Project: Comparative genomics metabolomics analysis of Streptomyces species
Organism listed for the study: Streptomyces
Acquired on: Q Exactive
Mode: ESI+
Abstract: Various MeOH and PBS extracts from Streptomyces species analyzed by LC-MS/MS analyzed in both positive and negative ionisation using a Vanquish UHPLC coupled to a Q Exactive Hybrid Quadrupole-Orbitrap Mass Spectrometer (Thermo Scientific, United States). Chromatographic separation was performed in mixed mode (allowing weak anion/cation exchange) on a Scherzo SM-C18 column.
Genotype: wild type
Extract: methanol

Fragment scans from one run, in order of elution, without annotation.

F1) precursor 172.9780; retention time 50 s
<mz_array>86.9933 105.0037 109.9590 110.9625 123.0141 131.0191 134.9990 144.9832 145.0347 153.0096 155.0191 162.9939 163.0453 172.9777</mz_array>
<intensity_array>8 32 14 23 9 18 54 10 41 28 25 100 11 13</intensity_array>

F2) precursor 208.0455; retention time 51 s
<mz_array>109.0287 146.9460 158.0367 162.9938 168.0204 180.9599 185.0295 186.0311 191.0370 204.0416</mz_array>
<intensity_array>6 7 3 5 9 4 18 100 6 14</intensity_array>

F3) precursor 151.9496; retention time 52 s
<mz_array>83.0149 84.9444 86.9932 87.9939 100.0248 101.0255 105.0037 106.0044 107.9602 111.0099 119.0360 128.0194 129.0205 147.0310</mz_array>
<intensity_array>15 6 7 16 14 42 6 17 100 11 14 13 68 13</intensity_array>

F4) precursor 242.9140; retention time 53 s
<mz_array>135.9997 163.9946 173.9790 190.9887 191.9896 201.9740 216.9349 218.9836 219.9846</mz_array>
<intensity_array>8 7 3 4 27 13 3 10 100</intensity_array>

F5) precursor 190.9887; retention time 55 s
<mz_array>105.9634 134.9991 146.9460 149.9529 153.0095 162.9938 167.9634 172.9782 186.0312 190.9889</mz_array>
<intensity_array>100 5 3 19 3 14 16 6 9 56</intensity_array>

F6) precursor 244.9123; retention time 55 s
<mz_array>105.0036 136.9963 137.9972 156.0076 165.9921 192.9862 193.9873 200.9227 203.9716 218.9334 220.9812 221.9826 234.9282 244.9127</mz_array>
<intensity_array>8 3 7 4 6 7 24 3 11 7 17 100 5 4</intensity_array>

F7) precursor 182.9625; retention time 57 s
<mz_array>105.0037 116.9884 134.9990 137.0119 142.0347 144.9832 146.9953 153.0095 155.0217 160.0451 162.9938 165.0067 172.9782 173.0292</mz_array>
<intensity_array>5 8 100 30 5 6 3 66 17 3 67 53 9 3</intensity_array>

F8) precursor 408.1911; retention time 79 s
<mz_array>70.0658 98.0605 139.0978 140.1019 163.0978 164.1016 181.1084 182.1121 199.1190 200.1026 200.1222 210.0795</mz_array>
<intensity_array>5 4 31 16 4 3 100 94 20 15 19 14</intensity_array>

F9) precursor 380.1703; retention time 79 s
<mz_array>127.0727 139.0727 171.0760 171.0991 171.1129 210.0795 211.0827</mz_array>
<intensity_array>3 100 3 38 7 29 12</intensity_array>

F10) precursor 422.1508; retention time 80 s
<mz_array>70.0658 88.0762 125.0071 143.0815 210.0796 211.0828 212.0744 213.0781 214.0790 214.1081</mz_array>
<intensity_array>8 5 4 4 39 16 100 13 22 4</intensity_array>

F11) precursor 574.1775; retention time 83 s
<mz_array>144.9931 185.0422 186.0454 203.0527 204.0561 232.0614 233.0645 365.1055 366.1089</mz_array>
<intensity_array>9 7 3 15 6 100 57 31 49</intensity_array>

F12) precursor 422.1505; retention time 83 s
<mz_array>70.0659 88.0762 125.0072 143.0818 210.0796 211.0827 212.0743 213.0781 214.0790 214.1078 232.0615</mz_array>
<intensity_array>12 5 3 4 41 17 100 13 23 7 3</intensity_array>

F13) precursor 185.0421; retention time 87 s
<mz_array>70.0658 79.0218 116.0709 142.9504</mz_array>
<intensity_array>33 13 100 20</intensity_array>

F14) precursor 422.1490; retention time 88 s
<mz_array>70.0659 88.0764 123.0112 143.0808 196.1101 210.0795 211.0834 212.0742 212.1068 213.0777 213.1237 214.0813 214.1061 232.0613</mz_array>
<intensity_array>100 4 4 6 3 73 15 92 5 14 5 19 75 53</intensity_array>

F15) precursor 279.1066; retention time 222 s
<mz_array>70.0658 71.0691 149.0233 173.0514 201.0463 215.1389 219.0570 261.1311</mz_array>
<intensity_array>87 5 4 6 6 3 100 6</intensity_array>

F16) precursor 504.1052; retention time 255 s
<mz_array>142.0177 160.0282 178.0389 182.0124 200.0231 218.0337 223.0386 325.0707 343.0815</mz_array>
<intensity_array>34 48 8 8 87 72 3 100 19</intensity_array>

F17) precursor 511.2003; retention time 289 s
<mz_array>126.0552 138.0544 168.0659 180.0630 204.0871 239.1001 267.0950</mz_array>
<intensity_array>4 11 3 27 4 34 100</intensity_array>

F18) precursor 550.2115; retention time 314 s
<mz_array>180.0632 239.1001 267.0950 306.1059</mz_array>
<intensity_array>25 35 100 23</intensity_array>

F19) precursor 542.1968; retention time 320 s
<mz_array>163.0839 180.0632 203.0790 239.1002 267.0975 298.0898</mz_array>
<intensity_array>3 30 6 35 100 16</intensity_array>

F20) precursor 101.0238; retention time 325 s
<mz_array>73.0291 101.0237</mz_array>
<intensity_array>100 21</intensity_array>

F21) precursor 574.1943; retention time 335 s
<mz_array>208.0582 209.0614 226.0683 227.0720 298.0896 299.0931 382.9544</mz_array>
<intensity_array>8 4 17 10 95 100 3</intensity_array>

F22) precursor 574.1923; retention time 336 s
<mz_array>208.0579 209.0612 226.0689 227.0714 298.0898 298.1235 299.0934</mz_array>
<intensity_array>7 4 16 11 100 5 93</intensity_array>

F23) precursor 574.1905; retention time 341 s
<mz_array>208.0582 226.0678 227.0721 298.0897 299.0932 300.2838 325.6889 503.5725 504.0790</mz_array>
<intensity_array>7 17 10 100 84 3 4 4 3</intensity_array>

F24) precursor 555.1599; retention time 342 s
<mz_array>149.0210 180.0631 185.0421 203.0791 239.1001 267.0748 311.0736</mz_array>
<intensity_array>14 10 10 25 11 100 64</intensity_array>

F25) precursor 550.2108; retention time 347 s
<mz_array>159.0928 180.0631 231.0744 239.1002 267.0956 306.1059</mz_array>
<intensity_array>3 30 3 35 100 42</intensity_array>

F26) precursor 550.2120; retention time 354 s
<mz_array>180.0630 239.0999 267.0952 306.1059</mz_array>
<intensity_array>27 31 100 32</intensity_array>

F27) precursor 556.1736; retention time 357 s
<mz_array>149.0210 180.0628 181.0666 185.0419 203.0798 204.0823 239.0997 240.1035 267.0759 267.0963 268.0787 268.0992 311.0735 312.0766</mz_array>
<intensity_array>23 52 23 18 30 22 52 34 99 100 91 88 86 76</intensity_array>

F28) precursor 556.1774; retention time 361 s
<mz_array>149.0213 180.0631 181.0664 203.0792 204.0823 239.0999 240.1032 267.0740 267.0987 268.1024 311.0728 312.0758 332.2373 551.1587</mz_array>
<intensity_array>6 34 16 12 7 42 26 17 100 70 28 20 5 5</intensity_array>

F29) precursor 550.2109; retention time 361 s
<mz_array>180.0631 239.1002 267.0952 306.1060</mz_array>
<intensity_array>24 30 100 23</intensity_array>

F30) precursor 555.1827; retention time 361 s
<mz_array>149.0215 180.0629 181.0666 203.0789 239.0996 240.1043 258.0594 267.0982 268.0764 268.1026 311.0732 312.0747 336.7740 455.7768</mz_array>
<intensity_array>7 40 25 9 34 28 4 100 18 66 23 26 5 5</intensity_array>

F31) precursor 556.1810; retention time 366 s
<mz_array>99.1180 137.0460 163.0848 180.0633 181.0663 239.0998 240.1034 251.9845 267.0962 268.1003 311.0736 312.0793 474.9300 502.1400</mz_array>
<intensity_array>5 9 6 36 13 44 21 5 100 79 9 10 5 5</intensity_array>

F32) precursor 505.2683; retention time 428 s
<mz_array>72.0815 73.0852 86.0972 116.0715 132.1026 136.0762 137.0463 179.0812 180.0854 231.1705 232.1735 243.0811 244.0836 399.1771</mz_array>
<intensity_array>100 13 8 8 6 5 4 34 12 54 20 9 11 4</intensity_array>

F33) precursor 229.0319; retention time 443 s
<mz_array>70.0658 86.0969 116.0708</mz_array>
<intensity_array>24 52 100</intensity_array>

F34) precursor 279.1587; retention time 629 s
<mz_array>81.0704 91.0547 95.0859 105.0702 107.0858 125.0234 131.0855 145.1011 157.1011 183.1167 205.0858 219.0563 233.1289 279.1577</mz_array>
<intensity_array>12 11 11 15 13 100 11 11 14 11 14 18 9 74</intensity_array>

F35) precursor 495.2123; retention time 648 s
<mz_array>83.0498 91.0548 95.0496 105.0704 111.0444 139.0390 160.0758 182.0813 226.1225 349.1543 366.1573 367.1651 477.2014 495.2076</mz_array>
<intensity_array>46 11 20 12 100 18 25 32 21 15 30 60 36 90</intensity_array>

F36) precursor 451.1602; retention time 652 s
<mz_array>194.1176 234.0789 235.0825 248.0899 250.1056 262.0734 263.0769 277.0971 278.1004 295.1077 296.1110 323.0992 324.1059 420.1382</mz_array>
<intensity_array>29 31 47 38 38 27 50 33 65 47 97 31 83 100</intensity_array>

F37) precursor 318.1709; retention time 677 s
<mz_array>95.0497 125.0236 164.0165 206.0814 208.0064 225.0785 226.0864 230.0810 234.0770 268.1332 286.1437</mz_array>
<intensity_array>7 3 6 8 41 10 7 6 5 9 100</intensity_array>

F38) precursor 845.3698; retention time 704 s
<mz_array>197.0446 403.1264 433.2097 434.2130 435.1525 435.2158</mz_array>
<intensity_array>5 7 60 100 20 59</intensity_array>

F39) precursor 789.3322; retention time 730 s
<mz_array>83.0498 89.0603 101.0602 139.0386 148.0132 190.0474 204.0632 259.1329 387.1316 388.1392 389.1470 423.1786 425.1915 789.3428</mz_array>
<intensity_array>4 10 4 5 4 26 35 3 24 100 19 3 3 7</intensity_array>

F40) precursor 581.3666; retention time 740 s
<mz_array>81.0706 83.0502 91.0547 93.0706 95.0496 95.0861 97.0658 105.0704 107.0864 119.0863 125.0236 125.0598 139.0390 152.0716</mz_array>
<intensity_array>100 66 82 75 98 82 62 83 62 58 90 73 79 53</intensity_array>

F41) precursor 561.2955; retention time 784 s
<mz_array>81.0704 91.0549 105.0703 109.1015 466.3013 501.2756 502.2776</mz_array>
<intensity_array>4 3 4 5 5 7 100</intensity_array>

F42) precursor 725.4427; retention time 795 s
<mz_array>79.0548 81.0704 83.0499 91.0549 93.0703 95.0861 105.0705 107.0861 131.0857 177.0914 338.1426 451.2191 597.3008 725.4438</mz_array>
<intensity_array>8 11 7 7 6 8 6 7 7 7 7 6 13 100</intensity_array>

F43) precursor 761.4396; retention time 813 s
<mz_array>81.0704 83.0497 85.0514 95.0860 127.0729 376.1556 486.1533 701.4501 745.4471</mz_array>
<intensity_array>6 3 3 3 100 5 4 3 4</intensity_array>

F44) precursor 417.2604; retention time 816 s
<mz_array>81.0705 83.0863 89.0602 91.0549 93.0705 95.0859 105.0703 109.1016 120.0812 125.0232 268.2637 359.1364 377.1473</mz_array>
<intensity_array>4 4 7 4 4 3 3 4 4 4 19 3 100</intensity_array>

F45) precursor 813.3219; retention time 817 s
<mz_array>86.0970 89.0602 124.9999 184.0735 387.1316 388.1345 405.1420 406.1453 431.1686 432.1714</mz_array>
<intensity_array>7 4 3 26 59 58 100 96 7 8</intensity_array>

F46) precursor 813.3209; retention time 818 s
<mz_array>86.0969 89.0602 125.0000 184.0733 387.1315 388.1343 405.1419 406.1451 431.1698 432.1714</mz_array>
<intensity_array>9 3 4 27 60 55 100 91 8 6</intensity_array>

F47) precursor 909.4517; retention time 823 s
<mz_array>388.1655 389.1700 414.1424 415.1457 431.1693 432.1722 501.2730 502.2778</mz_array>
<intensity_array>5 4 18 16 100 75 6 5</intensity_array>

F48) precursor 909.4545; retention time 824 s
<mz_array>190.0479 388.1663 414.1421 415.1462 431.1688 432.1722 501.2726 502.2782 543.1785</mz_array>
<intensity_array>3 4 18 15 100 76 5 7 3</intensity_array>

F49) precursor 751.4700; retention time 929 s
<mz_array>90.9770 158.9640 161.0190 204.0967 205.0080 278.7932 326.2248</mz_array>
<intensity_array>100 31 25 24 38 27 26</intensity_array>
